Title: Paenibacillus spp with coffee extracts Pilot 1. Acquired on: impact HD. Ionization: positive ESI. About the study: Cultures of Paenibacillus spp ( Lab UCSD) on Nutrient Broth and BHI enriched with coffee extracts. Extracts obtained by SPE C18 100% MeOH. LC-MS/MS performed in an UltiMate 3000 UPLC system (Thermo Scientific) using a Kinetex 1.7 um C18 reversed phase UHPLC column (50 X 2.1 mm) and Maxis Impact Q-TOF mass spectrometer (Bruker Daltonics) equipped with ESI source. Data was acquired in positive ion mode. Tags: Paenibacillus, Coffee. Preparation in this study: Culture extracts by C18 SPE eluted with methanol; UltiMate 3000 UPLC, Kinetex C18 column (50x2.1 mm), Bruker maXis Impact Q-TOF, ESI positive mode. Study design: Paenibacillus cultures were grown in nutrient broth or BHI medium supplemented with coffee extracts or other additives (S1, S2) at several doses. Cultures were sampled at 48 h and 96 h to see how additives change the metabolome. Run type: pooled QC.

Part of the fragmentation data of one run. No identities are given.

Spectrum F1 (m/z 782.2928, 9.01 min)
s (50-100%): 782.292 | m (10-50%): 116.112 / 124.056 / 240.950 | w (0-10%): 118.091 / 186.972 / 268.984 / 286.840 / 409.254 / 435.274 / 438.277 / 447.280 / 455.302 / 473.981 / 493.658 / 496.327 / 512.671 / 670.461 / 738.522 / 771.118 / 779.137 / 779.528

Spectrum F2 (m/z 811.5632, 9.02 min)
s (50-100%): 796.552 / 796.800 / 797.051 / 797.303 / 808.059 / 811.561 | m (10-50%): 797.553 / 797.801 / 807.557 / 807.809 / 808.313 / 808.560 | w (0-10%): 172.955 / 240.949 / 254.969 / 268.980 / 467.805 / 473.975 / 512.666 / 551.705 / 612.413 / 641.937 / 699.475 / 774.322 / 782.037 / 782.285 / 782.543 / 782.796 / 793.924 / 797.167 / 807.687 / 808.747 / 808.808 / 808.951 / 809.457 / 809.736

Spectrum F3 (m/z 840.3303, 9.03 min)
s (50-100%): 840.330 | m (10-50%): 796.547 / 796.798 / 797.049 / 797.297 / 825.818 / 826.072 | w (0-10%): 409.257 / 415.932 / 435.276 / 473.975 / 551.362 / 641.434 / 685.442 / 686.440 / 687.447 / 699.976 / 728.998 / 782.030 / 782.287 / 782.793 / 797.554 / 797.794 / 808.056 / 811.560 / 822.066 / 822.310 / 822.554 / 825.560 / 826.316 / 826.577 / 836.830 / 837.084 / 837.328 / 837.771 / 838.751

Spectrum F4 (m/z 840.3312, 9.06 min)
s (50-100%): 840.331 | m (10-50%): 796.550 / 796.797 / 797.051 / 797.300 / 825.819 / 826.066 | w (0-10%): 254.961 / 473.975 / 493.324 / 493.654 / 532.026 / 554.367 / 570.709 / 612.408 / 641.436 / 670.458 / 686.438 / 687.443 / 757.519 / 782.033 / 782.284 / 782.539 / 797.547 / 808.054 / 811.316 / 822.061 / 822.314 / 822.565 / 825.568 / 826.317 / 826.571 / 836.582 / 836.826 / 837.087 / 837.332

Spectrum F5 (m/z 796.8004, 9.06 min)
s (50-100%): 796.799 | m (10-50%): 782.289 / 782.537 | w (0-10%): 64.937 / 254.964 / 380.233 / 409.264 / 416.263 / 454.958 / 467.298 / 473.972 / 474.301 / 493.660 / 512.670 / 512.996 / 525.845 / 554.365 / 554.873 / 570.708 / 583.383 / 612.407 / 612.916 / 641.437 / 641.928 / 670.955 / 699.474 / 729.000 / 782.035 / 782.791 / 783.041 / 783.300 / 785.143 / 786.518 / 793.056 / 793.944 / 794.353

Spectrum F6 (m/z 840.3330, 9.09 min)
s (50-100%): 840.334 | m (10-50%): 796.551 / 796.804 / 797.049 / 797.306 / 825.826 / 826.069 | w (0-10%): 240.948 / 380.237 / 438.278 / 454.963 / 473.976 / 493.656 / 525.343 / 570.717 / 641.440 / 670.452 / 686.440 / 687.442 / 728.509 / 757.524 / 782.287 / 782.540 / 782.791 / 797.548 / 797.808 / 811.563 / 822.066 / 822.327 / 822.572 / 822.816 / 825.575 / 826.328 / 826.576 / 837.075 / 837.328

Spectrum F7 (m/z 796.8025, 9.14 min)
s (50-100%): 796.801 | m (10-50%): 782.289 / 782.538 | w (0-10%): 132.955 / 157.095 / 186.971 / 214.948 / 240.948 / 254.966 / 389.241 / 438.284 / 473.977 / 493.665 / 496.318 / 525.846 / 532.355 / 551.360 / 554.373 / 583.885 / 612.411 / 641.437 / 670.449 / 729.001 / 729.493 / 753.307 / 758.022 / 764.728 / 782.035 / 782.731 / 782.794 / 783.043 / 785.543 / 787.047 / 793.292 / 793.444 / 793.551

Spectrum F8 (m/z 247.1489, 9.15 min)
s (50-100%): 124.056 | m (10-50%): 148.059 / 165.087 | w (0-10%): 83.023 / 107.026 / 125.057 / 166.982

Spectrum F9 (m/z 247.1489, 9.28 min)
s (50-100%): 124.056 | m (10-50%): 148.059 / 165.087 | w (0-10%): 83.024 / 107.027 / 125.059

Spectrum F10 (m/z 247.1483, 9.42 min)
s (50-100%): 124.056 | m (10-50%): 107.027 / 148.060 | w (0-10%): 83.023 / 125.058 / 165.088

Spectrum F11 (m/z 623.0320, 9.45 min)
s (50-100%): 540.003 / 623.031 | m (10-50%): 331.943 / 393.962 / 413.969 / 415.964 / 455.982 / 475.989 / 477.985 / 558.015 | w (0-10%): 269.921 / 274.915 / 287.933 / 289.929 / 333.936 / 351.949 / 353.942 / 391.963 / 395.958 / 457.978 / 478.979 / 541.010

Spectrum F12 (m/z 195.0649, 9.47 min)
s (50-100%): 132.929 / 150.941 | m (10-50%): 70.918 / 72.898 / 110.039 / 114.915 / 130.932 / 138.038 / 142.925 / 155.947 | w (0-10%): 70.026 / 83.022 / 88.931 / 90.911 / 100.909 / 111.952 / 113.917 / 116.940 / 123.012 / 129.966 / 131.931 / 140.930 / 148.946 / 149.944 / 153.951 / 168.953 / 173.961 / 195.065

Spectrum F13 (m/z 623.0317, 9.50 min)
s (50-100%): 540.003 / 623.031 | m (10-50%): 331.941 / 351.949 / 393.962 / 413.969 / 415.964 / 455.982 / 475.988 / 477.984 / 558.014 | w (0-10%): 125.961 / 245.918 / 269.923 / 274.917 / 289.929 / 290.915 / 291.925 / 311.935 / 329.945 / 333.936 / 352.933 / 353.946 / 373.955 / 395.956 / 457.976 / 478.986 / 541.006 / 559.018

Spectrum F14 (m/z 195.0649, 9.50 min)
s (50-100%): 132.929 / 150.941 | m (10-50%): 70.918 / 72.898 / 90.912 / 111.952 / 114.915 / 138.037 / 142.925 / 155.947 / 168.954 / 173.960 | w (0-10%): 83.022 / 88.931 / 100.909 / 110.038 / 116.940 / 123.012 / 129.965 / 130.933 / 131.931 / 148.946 / 149.944 / 195.065

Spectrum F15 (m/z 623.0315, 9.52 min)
s (50-100%): 540.002 / 623.032 | m (10-50%): 331.942 / 351.948 / 393.962 / 413.969 / 415.963 / 455.980 / 475.988 / 477.984 / 558.014 | w (0-10%): 125.961 / 269.922 / 287.933 / 289.928 / 290.912 / 291.922 / 311.936 / 333.936 / 353.946 / 371.959 / 373.955 / 391.967 / 457.975 / 478.976 / 541.004

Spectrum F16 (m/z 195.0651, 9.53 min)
s (50-100%): 132.929 / 150.942 | m (10-50%): 70.918 / 72.898 / 114.915 / 138.037 / 142.925 / 155.947 | w (0-10%): 88.933 / 90.912 / 108.924 / 110.038 / 111.951 / 123.011 / 129.966 / 130.932 / 133.931 / 148.945 / 168.954 / 173.960 / 195.065

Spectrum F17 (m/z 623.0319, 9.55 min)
s (50-100%): 540.003 / 623.032 | m (10-50%): 331.941 / 351.950 / 393.963 / 413.970 / 415.966 / 455.981 / 475.989 / 477.984 / 541.007 / 558.014 | w (0-10%): 125.960 / 269.920 / 287.934 / 289.927 / 290.913 / 291.924 / 311.934 / 329.947 / 333.937 / 353.941 / 373.955 / 391.966 / 395.960 / 457.979 / 478.981

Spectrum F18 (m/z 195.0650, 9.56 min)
s (50-100%): 132.929 / 150.941 | m (10-50%): 70.918 / 72.898 / 111.951 / 138.037 / 142.925 / 155.947 / 168.954 | w (0-10%): 70.902 / 88.932 / 90.911 / 98.024 / 100.908 / 108.925 / 110.038 / 112.919 / 114.915 / 116.940 / 123.010 / 129.965 / 130.933 / 131.931 / 148.945 / 173.960 / 195.065

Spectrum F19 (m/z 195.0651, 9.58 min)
s (50-100%): 132.929 / 150.941 | m (10-50%): 70.918 / 72.898 / 110.038 / 111.952 / 114.916 / 138.037 / 142.925 / 155.947 | w (0-10%): 83.023 / 88.932 / 90.912 / 100.909 / 108.926 / 109.006 / 123.011 / 129.965 / 130.933 / 131.934 / 133.930 / 139.041 / 140.928 / 148.946 / 168.953 / 173.960 / 195.065

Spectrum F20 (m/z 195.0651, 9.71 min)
s (50-100%): 138.037 | m (10-50%): 70.918 / 72.898 / 110.039 / 123.011 / 132.928 / 142.925 / 150.942 / 195.065 | w (0-10%): 69.005 / 70.026 / 83.023 / 88.931 / 90.912 / 98.025 / 109.007 / 111.952 / 114.916 / 124.081 / 130.934 / 139.041 / 148.946 / 154.047 / 155.947 / 168.954 / 173.960

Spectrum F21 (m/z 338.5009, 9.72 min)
s (50-100%): 110.038 / 274.959 / 292.970 | m (10-50%): 70.025 / 84.045 / 98.941 / 116.954 / 120.048 / 129.072 / 130.056 / 134.966 / 147.085 / 217.114 / 231.104 / 244.147 / 256.948 / 276.985 / 319.038 / 331.102 | w (0-10%): 84.007 / 104.020 / 111.043 / 130.971 / 136.057 / 155.067 / 176.092 / 176.909 / 194.922 / 226.134 / 234.942 / 248.132 / 257.043 / 293.975 / 313.088 / 313.171 / 317.061

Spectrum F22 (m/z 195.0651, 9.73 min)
s (50-100%): 138.037 | m (10-50%): 72.898 / 110.038 / 123.012 / 132.928 / 142.925 / 150.942 / 195.065 | w (0-10%): 70.025 / 70.902 / 70.918 / 83.023 / 90.912 / 98.025 / 109.007 / 111.023 / 111.952 / 114.914 / 124.081 / 130.935 / 139.040 / 148.946 / 154.045 / 155.947 / 168.954 / 173.960

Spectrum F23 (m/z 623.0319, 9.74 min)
s (50-100%): 540.003 / 623.032 | m (10-50%): 331.942 / 393.962 / 413.969 / 415.966 / 455.981 / 475.989 / 477.985 / 558.014 | w (0-10%): 269.920 / 287.932 / 289.929 / 290.913 / 291.925 / 329.945 / 333.939 / 351.948 / 353.946 / 391.965 / 395.957 / 457.975 / 541.006

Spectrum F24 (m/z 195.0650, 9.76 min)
s (50-100%): 138.037 | m (10-50%): 72.898 / 110.038 / 123.011 / 132.928 / 150.941 / 195.065 | w (0-10%): 69.004 / 70.025 / 70.918 / 81.007 / 83.023 / 90.911 / 98.025 / 109.006 / 111.042 / 111.951 / 130.933 / 139.040 / 142.925 / 154.047 / 155.947 / 168.954 / 173.959

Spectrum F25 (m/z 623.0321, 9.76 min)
s (50-100%): 540.003 / 623.032 | m (10-50%): 331.944 / 393.963 / 413.969 / 415.964 / 455.982 / 475.989 / 477.985 / 558.015 | w (0-10%): 125.961 / 269.922 / 287.934 / 289.929 / 290.913 / 291.923 / 311.934 / 329.945 / 333.936 / 351.950 / 353.947 / 373.955 / 395.958 / 457.977 / 478.980 / 541.005

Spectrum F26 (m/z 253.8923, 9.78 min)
s (50-100%): 110.038 | m (10-50%): 70.025 / 84.043 / 98.940 / 112.054 / 129.072 / 132.928 / 148.985 / 150.942 / 155.947 / 156.050 / 173.961 / 176.096 / 231.106 | w (0-10%): 65.019 / 83.022 / 95.025 / 111.041 / 111.953 / 116.952 / 130.936 / 130.972 / 134.966 / 142.924 / 148.945 / 149.936 / 162.076 / 168.953 / 173.935 / 177.008 / 183.124 / 191.001 / 191.949 / 195.000 / 221.122 / 249.118

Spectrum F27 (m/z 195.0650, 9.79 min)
s (50-100%): 138.037 | m (10-50%): 72.898 / 110.038 / 123.012 / 132.928 / 150.942 / 195.065 | w (0-10%): 69.006 / 70.025 / 70.918 / 81.007 / 83.023 / 90.913 / 98.025 / 109.006 / 111.951 / 114.915 / 124.080 / 130.934 / 139.038 / 142.925 / 148.946 / 154.047 / 155.948 / 168.953 / 169.109 / 173.959

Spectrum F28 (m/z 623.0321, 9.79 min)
s (50-100%): 540.004 / 623.031 | m (10-50%): 331.941 / 393.962 / 413.969 / 415.965 / 455.981 / 475.990 / 477.984 / 558.014 | w (0-10%): 125.961 / 269.921 / 287.932 / 289.928 / 290.913 / 291.924 / 311.935 / 329.945 / 333.936 / 351.949 / 353.945 / 373.954 / 395.958 / 457.976 / 541.005

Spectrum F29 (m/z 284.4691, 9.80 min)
s (50-100%): 110.039 | m (10-50%): 70.025 / 84.043 / 98.941 / 156.049 / 162.075 / 211.097 / 228.125 / 231.103 / 235.099 / 262.970 | w (0-10%): 83.022 / 93.009 / 109.044 / 111.040 / 112.053 / 115.054 / 129.073 / 130.970 / 138.038 / 148.988 / 152.044 / 166.039 / 169.071 / 176.093 / 183.125 / 185.079 / 191.003 / 195.091 / 207.102 / 212.102 / 217.086 / 221.117 / 232.111 / 242.930 / 253.112

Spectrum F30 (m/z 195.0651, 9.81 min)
s (50-100%): 138.037 | m (10-50%): 110.039 / 123.012 / 132.928 / 150.941 / 195.065 | w (0-10%): 69.005 / 70.026 / 70.918 / 72.898 / 83.023 / 90.911 / 98.025 / 109.006 / 111.022 / 114.916 / 124.080 / 130.934 / 139.039 / 142.926 / 148.945 / 154.046 / 155.947 / 168.955

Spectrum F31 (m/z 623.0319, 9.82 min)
s (50-100%): 540.003 / 623.032 | m (10-50%): 331.942 / 351.949 / 393.962 / 413.970 / 415.966 / 455.982 / 475.989 / 477.984 / 558.015 | w (0-10%): 125.961 / 269.921 / 287.933 / 289.929 / 290.913 / 291.925 / 311.934 / 329.946 / 333.938 / 353.945 / 373.955 / 391.966 / 457.978 / 478.980 / 541.007

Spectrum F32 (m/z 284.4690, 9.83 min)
s (50-100%): 110.038 | m (10-50%): 70.026 / 84.043 / 156.049 / 207.103 / 211.097 / 231.104 / 235.101 | w (0-10%): 93.009 / 95.024 / 98.941 / 112.054 / 115.054 / 122.040 / 129.071 / 130.020 / 130.970 / 134.968 / 138.036 / 152.044 / 162.075 / 166.034 / 169.073 / 176.090 / 183.126 / 185.079 / 189.092 / 195.089 / 208.117 / 212.101 / 218.095 / 221.121 / 228.128 / 232.106 / 249.122 / 253.112

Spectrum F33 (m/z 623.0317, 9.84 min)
s (50-100%): 540.003 / 623.031 | m (10-50%): 331.941 / 351.949 / 393.962 / 413.969 / 415.964 / 455.981 / 475.989 / 477.984 / 541.005 / 558.013 | w (0-10%): 125.960 / 245.919 / 267.925 / 269.921 / 274.916 / 287.932 / 289.928 / 290.913 / 291.924 / 311.933 / 329.946 / 333.936 / 349.954 / 352.934 / 353.945 / 373.954 / 395.956 / 411.973 / 457.978 / 478.981 / 559.014

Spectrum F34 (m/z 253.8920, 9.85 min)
s (50-100%): 110.038 | m (10-50%): 70.025 / 84.043 / 98.940 / 116.954 / 129.072 / 130.970 / 132.929 / 150.942 / 155.948 / 156.050 / 173.959 / 176.093 / 231.104 | w (0-10%): 83.022 / 93.009 / 111.041 / 111.952 / 112.054 / 134.964 / 139.062 / 142.925 / 148.984 / 166.999 / 177.005 / 188.092 / 191.947 / 194.109 / 195.066 / 195.090 / 197.107 / 221.119 / 232.104 / 235.099 / 238.148 / 249.117

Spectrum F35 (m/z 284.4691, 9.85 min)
s (50-100%): 110.038 | m (10-50%): 70.026 / 111.041 / 156.050 / 162.075 / 176.094 / 211.098 / 228.126 / 231.104 / 235.099 | w (0-10%): 84.044 / 93.009 / 95.025 / 98.940 / 112.055 / 115.055 / 125.040 / 129.073 / 130.972 / 138.039 / 152.041 / 166.036 / 169.071 / 185.081 / 190.077 / 194.065 / 195.085 / 207.100 / 212.099 / 217.087 / 221.119 / 232.110 / 241.008 / 249.124 / 251.137 / 253.112

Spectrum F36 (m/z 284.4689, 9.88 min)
s (50-100%): 110.038 | m (10-50%): 70.026 / 98.940 / 156.050 / 162.076 / 207.103 / 211.097 / 228.124 / 231.105 / 235.100 | w (0-10%): 83.021 / 84.043 / 93.008 / 99.056 / 111.041 / 112.054 / 115.052 / 125.041 / 129.072 / 130.021 / 130.972 / 138.037 / 152.044 / 157.053 / 163.082 / 166.036 / 168.086 / 169.072 / 176.095 / 185.079 / 190.076 / 192.102 / 221.118 / 232.103 / 249.078 / 253.108

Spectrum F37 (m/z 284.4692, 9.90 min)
s (50-100%): 110.038 | m (10-50%): 70.025 / 156.050 / 211.097 / 228.127 / 231.103 / 235.102 | w (0-10%): 83.023 / 84.043 / 95.026 / 98.024 / 98.940 / 111.039 / 112.055 / 115.056 / 129.073 / 130.971 / 143.053 / 147.048 / 162.076 / 166.035 / 169.072 / 174.076 / 176.093 / 185.077 / 191.003 / 195.091 / 209.117 / 212.098 / 217.088 / 221.122 / 232.104 / 245.004 / 249.080 / 249.126 / 253.111

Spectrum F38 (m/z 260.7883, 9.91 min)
s (50-100%): 98.941 | m (10-50%): 110.038 / 116.954 / 130.971 / 134.966 / 156.050 / 162.077 | w (0-10%): 70.025 / 83.024 / 95.025 / 99.945 / 102.934 / 104.032 / 111.040 / 117.957 / 136.045 / 138.036 / 139.973 / 140.051 / 148.984 / 152.979 / 157.985 / 158.970 / 166.036 / 176.984 / 184.962 / 189.089 / 194.996 / 195.065 / 200.963 / 207.105 / 217.088 / 231.101 / 235.100 / 249.128 / 253.111

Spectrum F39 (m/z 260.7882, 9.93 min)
s (50-100%): 98.941 | m (10-50%): 110.038 / 116.954 / 134.967 / 156.050 / 176.984 | w (0-10%): 70.026 / 81.008 / 93.008 / 99.945 / 104.958 / 111.044 / 112.054 / 120.049 / 130.972 / 138.036 / 139.972 / 148.986 / 149.046 / 152.979 / 157.050 / 157.983 / 158.971 / 162.077 / 166.035 / 166.994 / 194.995 / 195.068 / 204.100 / 207.101 / 217.087 / 235.100 / 237.043 / 249.124 / 253.111

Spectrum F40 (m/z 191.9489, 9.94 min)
s (50-100%): 138.037 | m (10-50%): 110.039 / 123.012 | w (0-10%): 70.026 / 83.022 / 93.010 / 98.026 / 98.941 / 109.009 / 116.952 / 130.971 / 132.928
